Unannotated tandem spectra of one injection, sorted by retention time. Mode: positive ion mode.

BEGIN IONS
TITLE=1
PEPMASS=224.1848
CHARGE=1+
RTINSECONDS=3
90.8892 40
106.0057 28
137.0473 27
141.8845 140
147.8790 94
163.0420 49
169.0035 29
169.9680 999
180.0430 37
181.0885 107
183.9908 734
190.0665 30
193.8839 105
205.9747 32
208.0016 460
208.9065 433
211.1571 67
END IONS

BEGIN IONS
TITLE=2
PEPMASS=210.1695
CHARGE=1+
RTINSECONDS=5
83.0214 36
122.9890 25
125.9109 211
133.9339 27
138.8447 22
140.0823 25
162.9216 167
165.8790 65
168.0822 24
169.9415 930
176.9092 50
177.9848 20
179.9397 262
183.9833 177
194.0352 999
194.9456 791
196.9723 51
END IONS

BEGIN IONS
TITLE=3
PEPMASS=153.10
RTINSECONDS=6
66.8963 50
69.9919 37
83.9534 104
94.8687 50
106.8863 76
107.9506 24
120.9274 297
125.0457 145
134.9510 999
135.9630 180
END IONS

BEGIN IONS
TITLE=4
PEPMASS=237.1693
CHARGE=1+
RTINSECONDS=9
71.9305 35
77.9026 270
88.9564 140
99.9182 21
133.0055 350
149.1822 38
150.9725 92
160.8703 54
171.0412 233
174.9980 38
176.9159 23
179.1176 188
182.0053 999
182.8567 61
185.1233 54
189.1133 22
193.0881 85
195.0613 472
197.0667 35
203.2183 38
206.8717 354
220.9453 696
221.8699 148
END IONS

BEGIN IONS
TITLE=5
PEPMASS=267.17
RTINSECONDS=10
98.8980 239
124.0605 33
133.1715 54
159.0989 40
163.9196 38
167.1117 31
179.0284 60
182.0941 56
203.1779 37
207.0712 67
209.0462 50
210.9816 999
221.1207 127
225.0051 52
231.0575 242
234.8454 243
237.0392 24
238.0363 32
239.1255 77
249.0233 763
249.9741 311
252.0210 49
252.7555 21
END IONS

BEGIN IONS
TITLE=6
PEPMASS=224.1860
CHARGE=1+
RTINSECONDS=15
90.9141 59
124.9893 21
141.8809 113
147.9630 164
151.1786 34
153.8932 25
163.0100 23
165.9654 29
169.9068 999
173.1863 26
179.9219 24
181.1230 98
183.9858 691
191.0887 56
193.9444 96
207.9941 225
209.0369 480
END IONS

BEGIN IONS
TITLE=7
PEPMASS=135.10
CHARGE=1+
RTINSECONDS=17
58.9167 50
73.0102 237
74.9167 40
89.0308 207
89.9251 937
94.8825 109
96.8647 148
98.9860 183
106.9004 498
116.9407 999
END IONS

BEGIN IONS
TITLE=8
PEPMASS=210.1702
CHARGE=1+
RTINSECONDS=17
124.0593 25
126.0115 233
133.8596 48
137.9322 26
148.0311 21
163.0132 191
166.0738 106
167.0704 28
169.9578 671
175.9149 38
177.0460 21
179.9452 192
184.0023 172
193.9625 998
194.9765 999
END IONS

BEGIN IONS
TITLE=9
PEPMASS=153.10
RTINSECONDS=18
83.9567 180
94.9362 78
96.9459 43
108.9802 205
111.0326 44
120.9652 81
124.9003 138
134.8970 999
135.9713 349
END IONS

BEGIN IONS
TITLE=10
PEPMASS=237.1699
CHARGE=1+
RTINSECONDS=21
71.9030 54
77.9756 109
88.9982 30
90.9555 21
119.0071 20
132.8389 289
138.9955 51
161.0125 36
164.0869 20
165.9480 27
170.9663 127
175.0797 33
177.0116 83
179.0718 63
182.0176 999
192.1880 38
194.0654 37
195.1348 373
196.8456 36
203.1592 64
207.0182 313
220.9492 921
222.1077 108
END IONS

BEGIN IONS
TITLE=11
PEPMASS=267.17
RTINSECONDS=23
86.1107 25
98.9611 341
116.9168 72
118.8756 21
133.0737 74
142.9596 26
144.9178 70
172.9755 51
173.8756 32
181.0488 22
189.0990 53
190.9173 58
195.0094 111
207.2040 56
208.9715 116
210.8659 999
213.1078 145
221.1094 131
223.2189 21
225.1727 194
231.0829 197
231.8475 49
235.0732 260
239.0411 58
249.0723 935
250.0496 344
252.9199 38
END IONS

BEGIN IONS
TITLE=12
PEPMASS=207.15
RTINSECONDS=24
71.9412 247
88.9865 315
105.0029 35
116.9320 119
123.0899 136
129.0620 196
131.0251 58
132.0070 83
132.8680 592
135.0004 87
138.9588 45
145.0162 246
146.9232 149
148.9753 195
150.9289 999
158.8735 29
160.9688 175
162.0035 70
162.9897 46
165.0033 229
171.0258 50
174.8300 267
179.1004 164
188.9436 771
190.0074 62
191.9627 104
END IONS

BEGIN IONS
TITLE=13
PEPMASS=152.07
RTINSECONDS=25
90.0627 31
103.9106 75
109.9833 115
116.9567 47
133.8802 147
134.8957 999
END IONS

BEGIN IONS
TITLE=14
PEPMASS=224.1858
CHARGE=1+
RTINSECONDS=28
90.8616 82
142.0207 152
148.0805 146
152.0762 42
163.0547 60
165.8865 52
169.9766 999
178.9415 54
179.8091 82
180.8714 32
184.0029 768
190.9119 40
193.9556 66
194.8810 75
196.0143 32
198.1381 28
207.8684 283
209.0176 724
209.9591 29
END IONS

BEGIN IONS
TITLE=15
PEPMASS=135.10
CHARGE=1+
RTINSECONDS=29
81.0487 123
84.0000 44
89.9334 647
92.9853 296
102.9191 298
106.9878 726
117.0003 999
118.1181 138
END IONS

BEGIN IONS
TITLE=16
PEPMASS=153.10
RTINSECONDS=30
83.9917 44
92.9827 73
95.0970 53
108.9853 109
110.9730 97
120.9329 148
125.0746 103
134.9778 999
END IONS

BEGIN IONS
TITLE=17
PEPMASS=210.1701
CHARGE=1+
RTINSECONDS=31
83.0841 81
125.9834 256
137.8445 65
143.8814 22
152.0656 70
155.9845 21
162.9634 320
165.9864 204
167.0018 61
170.0236 742
176.0635 22
179.9003 395
183.9150 190
194.0038 999
194.9623 956
197.0588 45
END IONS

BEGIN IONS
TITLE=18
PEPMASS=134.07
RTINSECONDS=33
73.9424 183
74.9167 51
101.9474 260
116.9445 999
END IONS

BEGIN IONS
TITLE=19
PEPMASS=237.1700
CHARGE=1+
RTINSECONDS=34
71.9038 97
77.9463 120
88.9179 114
125.1199 24
132.9867 226
161.0936 23
162.9089 34
164.9068 22
166.0716 55
166.9582 21
168.9505 28
171.0428 141
174.0742 30
176.9705 34
177.9156 21
179.1114 45
181.0880 23
182.0217 999
182.9478 26
192.9763 105
194.1741 43
195.1564 300
195.9000 28
196.9651 59
202.9793 87
203.9157 29
207.0217 357
211.0104 73
220.9993 882
221.9418 136
END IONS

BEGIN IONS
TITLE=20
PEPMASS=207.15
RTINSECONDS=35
71.9230 291
101.0086 50
109.0715 35
128.9471 235
130.9930 31
132.0299 34
132.8840 651
135.0898 126
136.9372 73
138.9165 42
145.0246 291
146.9279 115
148.9350 83
150.9894 999
161.0247 221
161.9901 92
163.1171 54
164.0816 29
164.9492 211
171.8971 33
174.8686 269
179.0274 159
188.8974 703
189.8324 185
191.9691 54
END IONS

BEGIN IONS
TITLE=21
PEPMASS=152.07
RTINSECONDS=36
104.0047 111
110.0006 98
116.9636 30
121.9945 26
133.9268 112
134.9214 999
END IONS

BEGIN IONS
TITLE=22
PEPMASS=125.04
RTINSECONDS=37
92.9973 105
97.0040 52
107.0235 999
108.0106 249
110.8753 52
END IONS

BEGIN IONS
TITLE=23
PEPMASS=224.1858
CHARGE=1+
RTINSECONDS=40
90.9465 68
123.9375 43
137.9563 24
139.9192 21
142.0296 196
148.0820 130
152.1620 91
163.0573 40
165.9415 94
169.9932 942
177.9776 97
180.0562 124
181.0053 46
184.0748 999
190.2121 37
191.0873 22
193.9819 70
195.8737 41
197.0052 43
197.8761 43
207.9588 291
208.9312 531
211.0072 61
END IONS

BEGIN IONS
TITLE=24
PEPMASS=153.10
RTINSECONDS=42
59.0347 23
68.8899 30
70.9164 74
83.0790 73
83.8741 99
95.0833 165
97.0153 87
106.9837 78
109.0520 64
110.0586 76
110.8957 56
120.8788 779
124.1612 80
124.8885 138
134.9948 999
135.9334 345
138.8410 64
END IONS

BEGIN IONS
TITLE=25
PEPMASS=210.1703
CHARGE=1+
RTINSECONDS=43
82.9912 80
112.0444 24
119.9633 34
125.9811 258
136.0383 29
142.1352 34
143.9633 34
151.8208 30
153.0774 54
162.9984 160
164.9052 34
165.9576 450
166.9816 31
167.9072 736
169.9021 656
175.8702 45
179.8656 193
184.0632 195
193.9617 732
194.9246 999
196.9915 45
END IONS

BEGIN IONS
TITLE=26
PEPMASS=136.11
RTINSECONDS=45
88.0487 124
90.8905 999
92.9729 66
102.9110 46
103.9149 133
117.8845 70
119.0000 30
END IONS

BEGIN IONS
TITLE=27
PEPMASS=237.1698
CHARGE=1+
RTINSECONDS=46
71.9902 31
78.0202 96
82.8820 103
85.0955 25
88.9858 22
104.9132 34
114.0505 25
115.9832 31
133.0123 173
156.8343 27
161.1322 59
169.1132 60
171.0094 61
174.9974 22
177.0809 47
179.0216 57
181.1246 58
181.9763 550
191.8937 23
192.9432 432
193.7936 48
194.8352 999
195.8282 60
197.0326 69
203.0751 39
206.2102 52
206.9465 511
210.9560 65
221.0457 414
221.8396 194
224.9349 21
END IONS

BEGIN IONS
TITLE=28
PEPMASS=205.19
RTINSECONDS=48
71.9917 24
82.8776 27
99.9606 64
115.9268 999
145.9498 44
158.8139 21
166.8594 294
172.8262 65
175.9601 23
176.9154 71
186.9841 163
187.9462 25
END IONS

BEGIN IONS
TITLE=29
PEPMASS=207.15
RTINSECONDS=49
71.9388 103
82.9512 21
83.9254 41
88.0706 31
88.9734 89
92.8872 32
98.9231 30
101.9042 826
116.9334 26
118.0526 37
120.0223 132
123.9822 28
129.0809 59
131.9976 23
132.9405 202
134.8342 24
136.9657 63
138.9472 39
142.9955 43
144.9876 105
145.9638 999
146.9476 51
148.0693 75
148.8956 29
150.0114 30
150.8874 411
162.1248 26
164.1098 86
165.0076 154
177.1514 20
177.8672 23
178.9417 146
188.9817 500
189.9291 156
END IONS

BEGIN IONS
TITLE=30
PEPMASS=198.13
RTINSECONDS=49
70.8953 28
82.9319 62
84.8657 334
86.9849 24
112.9356 23
114.0006 144
125.1322 20
128.0388 999
139.0520 30
139.9718 164
153.9445 32
154.9109 182
156.1284 29
165.9744 55
169.8891 25
179.8986 272
180.8739 297
END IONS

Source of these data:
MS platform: LTQ Orbitrap XL
Preparation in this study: LC-HRMS/MS on LTQ Orbitrap XL, positive electrospray ionization mode.
Study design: Non-target screening of polar organic contaminants in Swiss wastewater effluent using high resolution MS/MS.
Method: positive mode, LTQ Orbitrap XL
Material: wastewater effluent
Dataset: Characterising Swiss Wastewater with HR-MS/MS 2014
Tags: Wastewater effluent
Repository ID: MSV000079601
